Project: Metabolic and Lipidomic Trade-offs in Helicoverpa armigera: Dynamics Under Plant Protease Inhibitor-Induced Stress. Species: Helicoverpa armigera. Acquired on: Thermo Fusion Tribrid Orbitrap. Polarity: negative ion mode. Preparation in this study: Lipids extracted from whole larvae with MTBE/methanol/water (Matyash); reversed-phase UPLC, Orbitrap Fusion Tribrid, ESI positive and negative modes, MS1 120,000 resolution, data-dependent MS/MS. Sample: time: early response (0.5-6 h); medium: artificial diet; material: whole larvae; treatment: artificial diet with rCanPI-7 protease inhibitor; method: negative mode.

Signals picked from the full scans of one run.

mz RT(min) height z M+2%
856.5766 11.32 1.0e4 - -
852.5784 11.34 8.3e4 1 -
800.5948 11.34 7.4e4 1 -
796.5169 11.34 6.8e4 1 11
755.5451 11.34 5.9e4 - -
764.5479 11.34 1.5e4 - -
772.5900 11.34 1.2e4 - -
923.5111 11.34 1.2e4 - -
699.4997 11.37 5.4e4 1 -
570.5126 11.37 5.3e4 1 -
581.5170 11.37 5.3e4 - -
886.5382 11.37 3.8e4 1 43
775.5501 11.37 3.5e4 - -
675.5483 11.37 3.1e4 1 -
931.5532 11.37 2.2e4 1 -
860.5230 11.37 2.1e4 - -
769.5582 11.37 1.9e4 - -
1006.5245 11.37 1.6e4 - -
962.5377 11.37 9.3e3 - -
922.5809 11.40 3.5e4 1 -
1032.5412 11.40 3.1e4 1 -
395.3904 11.40 1.6e4 - -
844.5687 11.40 1.4e4 - -
1025.2553 11.40 1.0e4 1 86
944.4887 11.40 9.5e3 - -
700.5324 11.43 6.8e4 - -
858.5475 11.43 2.8e4 - -
690.5099 11.43 2.8e4 1 -
716.4785 11.43 2.3e4 - -
774.5450 11.43 2.1e4 - -
774.4835 11.43 1.9e4 - -
816.5222 11.43 1.8e4 1 -
716.5856 11.43 1.3e4 - -
874.5807 11.43 1.1e4 - -
852.5009 11.46 9.2e4 1 11
794.6037 11.46 2.1e4 - -
877.5867 11.46 1.8e4 1 -
705.5576 11.46 1.7e4 1 -
781.5660 11.46 1.3e4 - -
799.6015 11.46 1.2e4 - -
659.4385 11.46 1.0e4 - -
859.5816 11.49 8.0e4 1 -
582.5399 11.49 2.3e4 - -
724.5693 11.49 2.1e4 1 -
650.5008 11.49 2.1e4 1 -
716.5752 11.49 1.9e4 - -
614.4941 11.52 7.9e4 1 29
599.5012 11.52 5.7e4 1 -
578.5179 11.52 5.5e4 1 13
909.5578 11.52 4.3e4 - -
411.3853 11.52 3.5e4 1 -
860.5051 11.52 3.2e4 1 -
716.5563 11.52 2.7e4 - -
536.5060 11.52 2.4e4 1 -
696.4893 11.52 2.3e4 - -
676.5232 11.52 1.3e4 1 -
602.4949 11.52 1.2e4 - -
790.6055 11.55 5.5e4 - -
763.5533 11.55 4.2e4 1 31
699.5477 11.55 3.2e4 1 -
692.5102 11.55 2.9e4 1 -
871.5811 11.55 2.2e4 1 -
641.5124 11.55 1.2e4 - -
644.5492 11.55 1.0e4 - -
743.4908 11.58 4.6e4 - -
607.5323 11.58 4.4e4 - -
475.4169 11.58 1.4e4 - -
719.5640 11.58 1.0e4 - -
873.5007 11.58 9.6e3 - -
736.5722 11.61 3.5e4 - -
748.5908 11.61 2.5e4 - -
661.5061 11.61 2.3e4 1 -
810.5670 11.61 1.1e4 - -
742.6176 11.64 2.4e4 - -
801.5775 11.64 1.4e4 - -
533.4592 11.67 6.3e4 1 -
717.5569 11.67 5.3e4 1 -
605.4804 11.67 4.1e4 1 -
826.5052 11.67 3.8e4 1 -
882.5926 11.67 2.8e4 - -
742.4716 11.67 2.1e4 - -
910.5594 11.67 1.8e4 - -
806.5466 11.67 1.7e4 - -
803.6110 11.67 1.4e4 - -
736.5910 11.67 1.4e4 - -
872.5015 11.67 1.3e4 - -
650.5378 11.67 1.3e4 - -
894.4908 11.67 1.3e4 - -
836.5437 11.70 8.1e4 1 -
946.5031 11.70 6.0e4 1 -
800.5028 11.70 5.7e4 1 -
827.5922 11.70 3.7e4 - -
862.5193 11.70 3.3e4 1 -
952.5520 11.70 1.8e4 1 -
868.4893 11.70 1.5e4 - -
579.4657 11.70 1.4e4 1 -
905.5355 11.70 1.4e4 - -
904.5305 11.70 1.3e4 - -
743.6032 11.70 1.2e4 - -
1014.4922 11.70 1.2e4 - -
763.6002 11.73 5.6e4 1 14
667.4634 11.73 4.0e4 1 -
812.5800 11.73 3.4e4 1 -
574.4992 11.73 2.0e4 - -
910.5850 11.73 1.0e4 - -
489.4326 11.73 9.7e3 - -
714.5467 11.76 3.3e4 - -
798.5304 11.76 3.2e4 1 -
891.5976 11.76 1.4e4 1 -
861.5932 11.76 1.3e4 - -
792.5360 11.76 1.0e4 - -
614.5383 11.79 3.6e4 1 -
862.5370 11.79 2.7e4 1 49
1159.7227 11.79 2.6e4 1 -
846.5480 11.79 2.6e4 1 -
1008.5412 11.79 2.5e4 1 -
786.6112 11.79 2.3e4 - -
794.5734 11.79 1.4e4 1 -
797.8437 11.79 1.1e4 - -
805.5351 11.82 5.0e4 1 -
830.6385 11.82 3.9e4 - -
714.5661 11.82 3.2e4 - -
201.1445 11.82 2.8e4 - -
201.1475 11.82 1.2e4 - -
201.3943 11.82 1.2e4 - -
930.5247 11.82 9.3e3 - -
885.5971 11.85 6.1e4 1 -
580.5326 11.85 4.6e4 - -
798.6144 11.85 3.8e4 1 -
732.5747 11.85 3.1e4 1 -
616.5096 11.85 3.0e4 1 31
694.5264 11.85 2.7e4 1 -
873.5957 11.85 2.5e4 1 -
701.5156 11.85 1.7e4 - -
608.4993 11.85 1.5e4 - -
592.5327 11.85 1.4e4 - -
197.4735 11.85 1.2e4 - -
768.5202 11.85 1.2e4 - -
859.5596 11.85 9.6e3 - -
598.4989 11.88 4.4e4 - -
824.5482 11.88 3.7e4 1 -
804.6367 11.88 2.7e4 - -
833.5541 11.88 2.1e4 - -
676.5159 11.88 1.6e4 1 -
562.5218 11.88 1.6e4 1 -
745.6104 11.88 1.3e4 - -
670.5652 11.88 1.2e4 - -
838.5968 11.88 1.1e4 1 -
804.6613 11.88 9.2e3 - -
713.5627 11.91 7.5e4 - -
600.4954 11.91 1.2e4 - -
204.3590 11.91 1.0e4 - -
586.4990 11.91 1.0e4 - -
769.2255 11.91 9.3e3 - -
828.6278 11.94 6.4e4 1 -
730.5571 11.94 4.1e4 - -
727.5870 11.94 3.5e4 - -
207.6517 11.94 1.8e4 - -
689.5517 11.94 1.7e4 - -
775.6779 11.94 1.2e4 - -
207.9010 11.94 9.8e3 - -
862.5197 11.97 8.2e4 1 -
831.5473 11.97 8.0e4 1 -
207.6488 11.97 4.3e4 - -
727.5107 11.97 4.1e4 - -
726.5009 11.97 3.7e4 - -
301.1667 11.97 3.1e4 - -
775.5465 11.97 2.7e4 - -
727.4140 11.97 2.5e4 1 -
823.5336 11.97 2.0e4 - -
207.8978 11.97 2.0e4 - -
200.5989 11.97 1.6e4 - -
837.7523 11.97 1.5e4 - -
824.5173 11.97 9.3e3 - -
727.5329 12.00 5.7e4 - -
773.4218 12.00 2.9e4 - -
207.7746 12.00 1.6e4 - -
728.5289 12.03 5.5e4 - -
776.5672 12.03 5.5e4 1 -
719.5478 12.03 1.1e4 - -
744.5174 12.06 4.0e4 1 -
744.5061 12.06 1.7e4 - -
607.4970 12.06 1.3e4 - -
703.5794 12.06 1.0e4 - -
924.5970 12.09 4.6e4 - -
663.5224 12.09 4.2e4 1 -
561.4904 12.09 3.9e4 1 -
728.5931 12.09 2.5e4 1 -
830.6815 12.09 1.8e4 - -
618.5243 12.09 1.5e4 - -
914.5562 12.09 1.3e4 1 -
582.5478 12.09 1.2e4 - -
728.6088 12.09 1.1e4 - -
535.4747 12.09 1.1e4 - -
830.6949 12.09 1.1e4 - -
572.4338 12.09 1.0e4 - -
818.6400 12.12 6.0e4 1 -
467.4116 12.12 5.9e4 1 -
800.6288 12.12 5.6e4 1 -
776.5595 12.12 4.9e4 - -
744.5961 12.12 3.4e4 1 -
830.6694 12.12 2.4e4 1 -
637.5069 12.12 1.7e4 1 -
744.6072 12.12 1.5e4 - -
672.5807 12.12 1.4e4 1 -
804.6134 12.12 1.3e4 - -
583.5514 12.12 9.2e3 - -
830.6429 12.15 5.8e4 - -
610.5737 12.15 4.5e4 1 -
606.5498 12.15 4.0e4 1 -
778.5766 12.15 3.1e4 - -
847.5833 12.15 3.0e4 - -
744.5912 12.15 2.3e4 1 -
745.5875 12.15 1.4e4 - -
1176.0885 12.15 1.4e4 - -
708.5427 12.15 1.0e4 1 -
564.5369 12.18 4.5e4 - -
714.5469 12.18 3.6e4 1 -
630.5249 12.18 2.0e4 1 -
594.5481 12.18 1.4e4 - -
888.5329 12.18 1.1e4 - -
820.5502 12.21 7.7e4 1 -
880.5314 12.21 5.4e4 1 19
610.5146 12.21 5.1e4 1 14
807.6258 12.21 4.7e4 1 15
610.5210 12.21 4.4e4 1 16
642.5250 12.21 3.7e4 1 37
720.5419 12.21 3.1e4 1 -
783.5644 12.21 2.1e4 1 -
1162.7402 12.21 2.0e4 - -
611.5150 12.21 1.9e4 1 -
802.5185 12.21 1.4e4 1 -
678.5308 12.24 6.4e4 1 -
1188.7527 12.24 6.4e4 1 -
627.5311 12.24 6.0e4 1 -
704.5500 12.24 1.8e4 - -
649.5540 12.24 1.6e4 - -
848.5871 12.24 1.5e4 - -
808.5481 12.27 7.5e4 1 -
858.7214 12.27 1.8e4 1 -
809.5950 12.27 1.8e4 - -
695.4941 12.27 1.5e4 1 -
771.6164 12.27 1.2e4 - -
692.4507 12.27 1.2e4 - -
802.6395 12.27 1.1e4 - -
1034.5557 12.30 7.1e4 1 -
293.2124 12.30 6.2e4 1 -
792.5765 12.30 4.1e4 1 -
851.6206 12.30 3.2e4 1 26
906.5466 12.30 3.1e4 1 -
1161.7364 12.30 2.8e4 - -
889.5573 12.30 2.7e4 - -
725.6120 12.30 2.4e4 - -
910.6245 12.30 2.1e4 1 -
876.5350 12.30 1.5e4 1 -
1008.5404 12.30 1.5e4 - -
716.5612 12.30 1.5e4 - -
969.5786 12.30 1.0e4 - -
822.6339 12.33 2.5e4 - -
956.5415 12.33 2.2e4 1 -
678.5687 12.33 1.6e4 - -
882.6231 12.33 1.6e4 1 -
527.4803 12.33 1.3e4 - -
810.5641 12.36 4.2e4 1 -
1102.5434 12.36 3.2e4 1 -
717.5949 12.36 2.0e4 1 -
724.5207 12.36 1.8e4 - -
992.5849 12.36 1.4e4 - -
1023.5862 12.36 1.3e4 - -
680.5473 12.36 1.0e4 - -
810.5996 12.36 9.3e3 - -
888.5547 12.39 4.7e4 - -
602.5300 12.39 4.6e4 1 33
955.5996 12.39 3.2e4 1 -
894.5482 12.39 2.2e4 1 -
954.5677 12.39 2.0e4 1 -
728.5978 12.39 1.8e4 - -
688.5662 12.39 1.8e4 - -
599.5299 12.39 1.7e4 - -
632.5401 12.39 1.5e4 1 -
686.5956 12.39 1.3e4 - -
854.5068 12.39 1.1e4 - -
899.6109 12.42 7.3e4 1 13
722.5573 12.42 6.7e4 1 -
827.5675 12.42 6.3e4 - -
932.5238 12.42 5.0e4 1 -
925.5920 12.42 4.4e4 1 -
656.5402 12.42 4.1e4 1 30
734.5564 12.42 3.5e4 1 -
979.5603 12.42 2.3e4 1 -
779.5834 12.42 2.2e4 - -
930.5071 12.42 2.1e4 1 -
620.5627 12.42 2.0e4 1 -
967.5997 12.42 2.0e4 1 -
1000.5104 12.42 2.0e4 1 -
786.5193 12.42 2.0e4 - -
729.5932 12.42 1.8e4 - -
826.6454 12.42 1.7e4 1 -
821.6014 12.42 1.6e4 1 -
767.5847 12.42 1.5e4 - -
1024.5285 12.42 1.4e4 1 -
1170.5306 12.42 1.3e4 - -
832.6481 12.42 1.2e4 - -
737.5943 12.42 1.2e4 - -
859.5729 12.42 1.1e4 - -
878.5511 12.42 1.0e4 - -
1068.4973 12.42 1.0e4 - -
790.5456 12.42 9.9e3 - -
844.6520 12.45 6.1e4 1 -
614.5287 12.45 5.7e4 1 28
608.5638 12.45 5.2e4 - -
937.5888 12.45 4.6e4 1 -
395.3896 12.45 3.3e4 - -
1000.7386 12.45 2.1e4 1 -
993.5788 12.45 1.6e4 - -
692.5461 12.45 1.5e4 - -
840.6118 12.45 1.3e4 - -
741.5906 12.45 1.2e4 - -
853.6927 12.45 9.9e3 - -
799.5678 12.48 5.5e4 1 -
784.5871 12.48 3.6e4 1 -
626.5279 12.48 3.5e4 - -
639.5214 12.48 2.3e4 1 -
733.5861 12.48 1.8e4 - -
563.5053 12.48 1.6e4 - -
704.5620 12.48 1.6e4 - -
696.5793 12.48 1.4e4 1 -
628.5244 12.48 1.1e4 - -
1094.5129 12.51 2.3e4 1 -
652.5882 12.51 1.2e4 - -
299.9190 12.51 9.2e3 - -
754.5377 12.54 6.0e4 1 -
467.4471 12.54 4.2e4 - -
866.5501 12.54 3.7e4 1 -
665.5374 12.54 3.2e4 1 -
948.5164 12.54 2.1e4 1 -
755.6197 12.54 1.7e4 - -
1005.5752 12.54 1.5e4 - -
705.5510 12.54 1.1e4 - -
1016.5018 12.54 1.0e4 - -
912.5962 12.57 5.8e4 1 -
1026.5254 12.57 5.3e4 1 -
889.6225 12.57 2.4e4 1 -
655.5083 12.57 1.8e4 - -
814.5313 12.57 1.6e4 1 -
882.5862 12.57 1.5e4 - -
1163.7490 12.57 1.0e4 - -
791.6300 12.60 9.2e4 1 10
840.5737 12.60 7.3e4 - -
646.5554 12.60 6.7e4 1 25
724.5717 12.60 2.7e4 1 -
980.5843 12.60 1.9e4 1 -
754.5263 12.60 1.8e4 - -
709.5785 12.60 1.7e4 1 -
828.6581 12.60 1.7e4 - -
610.5767 12.60 1.5e4 - -
727.6298 12.60 1.4e4 - -
1162.5131 12.60 1.3e4 - -
855.7087 12.60 9.9e3 1 -
814.5506 12.63 3.1e4 - -
846.6653 12.63 2.5e4 - -
712.6105 12.66 8.4e4 1 -
670.5554 12.66 6.4e4 1 32
748.5719 12.66 5.1e4 1 -
658.5553 12.66 4.5e4 1 38
961.5563 12.66 3.3e4 - -
634.5783 12.66 2.7e4 - -
908.5624 12.66 1.9e4 - -
1190.7693 12.66 1.3e4 - -
947.7129 12.66 1.3e4 - -
700.6106 12.69 3.5e4 1 -
882.5385 12.69 1.9e4 - -
832.5610 12.72 3.7e4 1 -
1002.7536 12.72 2.3e4 - -
833.5631 12.72 2.1e4 - -
969.6139 12.72 1.6e4 1 -
960.5531 12.75 5.8e4 - -
1037.5731 12.75 5.6e4 1 10
780.5918 12.75 5.5e4 1 -
901.6257 12.75 4.7e4 1 -
1105.5600 12.75 3.3e4 1 -
1028.5404 12.75 3.2e4 - -
942.5665 12.75 2.5e4 1 -
736.5721 12.75 2.1e4 - -
451.4523 12.75 1.9e4 - -
976.7372 12.75 1.8e4 1 -
955.7254 12.75 1.6e4 - -
1097.5309 12.75 1.3e4 - -
208.1514 12.75 1.2e4 - -
592.5661 12.75 1.1e4 - -
916.5676 12.75 1.0e4 - -
886.7510 12.75 9.3e3 - -
913.6263 12.78 8.5e4 1 -
874.5797 12.78 5.7e4 1 -
744.5925 12.78 4.3e4 1 -
706.5611 12.78 3.5e4 1 -
832.5708 12.78 3.2e4 1 -
822.5804 12.81 7.8e4 1 -
527.4472 12.81 6.2e4 1 -
890.5684 12.81 4.0e4 1 -
